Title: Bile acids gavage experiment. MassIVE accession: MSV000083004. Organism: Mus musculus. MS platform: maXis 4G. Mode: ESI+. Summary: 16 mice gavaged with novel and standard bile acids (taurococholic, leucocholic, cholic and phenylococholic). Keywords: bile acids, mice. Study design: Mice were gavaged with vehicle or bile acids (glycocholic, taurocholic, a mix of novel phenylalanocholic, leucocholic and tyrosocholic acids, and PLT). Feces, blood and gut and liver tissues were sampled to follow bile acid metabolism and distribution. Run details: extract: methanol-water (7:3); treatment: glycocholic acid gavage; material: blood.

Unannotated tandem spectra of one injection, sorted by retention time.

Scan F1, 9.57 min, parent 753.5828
strong (>30%): 184.0731 363.2850 389.3024 753.5862
medium (5-30%): 133.0868 147.1014 177.1103 191.1308 361.2726 364.2916 387.2837 390.3064 611.5334 694.5105

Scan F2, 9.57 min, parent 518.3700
strong (>30%): 361.1898
medium (5-30%): 135.0026 146.9786 249.0648 305.1295 362.1898 417.2523 418.2539 473.3213 474.3142
weak (<5%): 175.0301 196.1061 253.1046 363.1986

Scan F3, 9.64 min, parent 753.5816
strong (>30%): 184.0732 389.3030
medium (5-30%): 133.0888 146.9827 363.2864 364.2598 364.2896 390.3034 570.5245 571.4571 611.5381 694.5153 695.4622 695.5198

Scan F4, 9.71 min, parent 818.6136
strong (>30%): 184.0724 481.2826 482.2838
medium (5-30%): 146.9850 177.1103 185.0757
weak (<5%): 89.0623 103.0767 133.0875 186.0796 191.1257 360.3180 483.2860 816.5665

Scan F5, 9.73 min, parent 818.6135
strong (>30%): 184.0730 481.2801
medium (5-30%): 147.1024 177.1140 185.0746 213.1086 482.2806
weak (<5%): 133.0887 146.9824 161.1182 201.1251 205.1412 227.1241 485.3561

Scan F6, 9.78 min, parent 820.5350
strong (>30%): 184.0738
medium (5-30%): 133.0857 146.9842 177.1182 185.0765 203.1651 213.1105 223.1444 226.9548 481.2774 485.3543 694.5294 753.5870 754.5733

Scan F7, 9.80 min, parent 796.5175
strong (>30%): 184.0730
medium (5-30%): 89.0627 103.0750 133.0850 146.9833 147.0995 175.0995 177.1123 180.1036 191.1259 199.0916 271.1451 459.2989 796.5248

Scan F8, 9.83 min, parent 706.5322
strong (>30%): 184.0756
medium (5-30%): 123.0449 147.0987 167.0638 177.1109 185.0786 223.0591 224.0647 235.1549 299.0666 341.0183 357.0736 359.0222 373.1006

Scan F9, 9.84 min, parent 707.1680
strong (>30%): 184.0721 707.1663
medium (5-30%): 173.1489 177.1131 185.0785 199.0962 200.9524 213.1101 261.1779 299.0619 300.0615 355.0709 356.0708 431.2671

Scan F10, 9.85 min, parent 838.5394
strong (>30%): 184.0717
medium (5-30%): 89.0577 146.9839 147.1026 177.1134 191.1292 213.1040 351.1791 695.4935 777.4534 780.5569 835.6589 836.5263 836.6413

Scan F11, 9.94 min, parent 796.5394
strong (>30%): 184.0727
medium (5-30%): 103.0772 133.0867 164.0109 177.1118 185.0757 211.0998 213.1061 237.1080 613.4739 796.5346
weak (<5%): 186.0707 215.1417 614.4714

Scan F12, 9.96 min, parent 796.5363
strong (>30%): 184.0723
medium (5-30%): 177.1154 185.0813 194.1166 457.2422 563.3375 613.4810 737.4711 796.5294
weak (<5%): 191.1240 199.0948 202.1336 205.1398 235.1497

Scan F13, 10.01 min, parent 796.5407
strong (>30%): 184.0721
medium (5-30%): 89.0633 133.0840 146.9844 159.1395 164.0034 185.0756 431.2669 449.2823 611.4668 613.4725 755.4954 780.4897 796.5295

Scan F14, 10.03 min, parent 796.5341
strong (>30%): 184.0721
medium (5-30%): 95.0810 133.0870 145.1033 145.1209 177.1124 185.0796 217.1254 235.1513 270.9805 345.1906 613.4744 737.4894 796.5300

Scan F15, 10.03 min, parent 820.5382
strong (>30%): 184.0726
medium (5-30%): 90.9791 147.1049 177.1113 185.0755 191.1277 205.1455 223.1442 361.1216 559.5403 694.5065 753.5857 756.5446 818.5801

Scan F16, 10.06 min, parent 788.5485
strong (>30%): 184.0733
medium (5-30%): 164.0079 185.0785
weak (<5%): 186.0795 649.5253 729.4964 730.4912 747.4976 748.4956 788.5499

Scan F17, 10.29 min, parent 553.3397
strong (>30%): 497.2779 550.6271 551.6273
medium (5-30%): 135.0464 138.0655 209.0748 237.1083 300.9297 307.1821 325.1634 441.2163 491.2011 497.2350 498.2899

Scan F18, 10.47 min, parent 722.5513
strong (>30%): 722.5472
medium (5-30%): 123.0778 152.0727 163.0724 181.0835 184.0715 205.0420 274.9934 310.9914 323.1457 383.1825 469.3585 685.4257
weak (<5%): 149.0184

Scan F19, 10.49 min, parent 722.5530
strong (>30%): 722.5537
medium (5-30%): 89.0601 135.0034 158.9633 177.1211 184.0755 211.1003 215.1183 226.9503 270.9753 293.2533 561.5393 685.4198 685.4587

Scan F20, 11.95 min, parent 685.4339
strong (>30%): 685.4321
weak (<5%): 226.9525

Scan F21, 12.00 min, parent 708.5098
strong (>30%): 495.2612 551.3246 552.3251 607.3872 608.3903 663.4489
medium (5-30%): 496.2667 553.3267 609.3940 664.4500 665.4555
weak (<5%): 439.1969 497.2764

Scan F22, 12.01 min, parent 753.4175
strong (>30%): 685.4272
medium (5-30%): 120.9674 135.0068 207.0932 352.9873 361.2769 377.1891 590.7601 607.3751 686.4429 687.4308 711.3707 751.5076 751.5645

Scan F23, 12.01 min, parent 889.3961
strong (>30%): 158.9631 226.9499
medium (5-30%): 90.9755 135.0048 158.0139 229.1406 270.9826 289.1072 563.2405 685.4330
weak (<5%): 216.9164 225.1014 226.1280 757.6113

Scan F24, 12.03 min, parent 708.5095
strong (>30%): 495.2639 551.3278 552.3268 607.3890 608.3936 663.4526
medium (5-30%): 439.1993 496.2678 553.3354 609.3915 664.4524 665.4583
weak (<5%): 497.2666

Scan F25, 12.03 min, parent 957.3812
strong (>30%): 226.9509 293.1663 295.1498
medium (5-30%): 158.9635 195.0988 233.1095 291.1781 293.1355 294.1397 294.9393 296.1558 297.1613 685.4154 686.4340

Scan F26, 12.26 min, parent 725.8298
strong (>30%): 685.4309 686.4360
medium (5-30%): 687.4403
weak (<5%): 117.0948 688.4481

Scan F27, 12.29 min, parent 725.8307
strong (>30%): 685.4327 686.4349
medium (5-30%): 687.4374
weak (<5%): 181.0832 270.9731 385.1772

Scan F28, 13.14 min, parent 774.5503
strong (>30%): 184.0733
medium (5-30%): 120.9690 164.0056 185.0769 385.2686 386.2706 392.2894 731.4957 732.5005
weak (<5%): 279.2663 307.2899 633.5196 756.5392 772.5338

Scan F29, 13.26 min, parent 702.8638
strong (>30%): 226.9498
medium (5-30%): 158.9633 227.9580 362.9238
weak (<5%): 184.0724 294.9441 430.9060

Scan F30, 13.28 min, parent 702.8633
strong (>30%): 226.9505
medium (5-30%): 158.9619 294.9320 362.9252 430.9106
weak (<5%): 378.9170

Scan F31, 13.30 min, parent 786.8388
strong (>30%): 184.0713
medium (5-30%): 174.9535 185.0750 200.9496 226.9495 310.9290 378.9163
weak (<5%): 242.9389 446.9016 514.8826 647.4885 784.5871

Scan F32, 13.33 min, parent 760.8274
strong (>30%): 184.0721
medium (5-30%): 158.9593 185.0767 200.9472 226.9502 280.8980 282.8849 310.9238 416.8622 417.8657 418.8532 442.0698
weak (<5%): 378.9218 410.8686
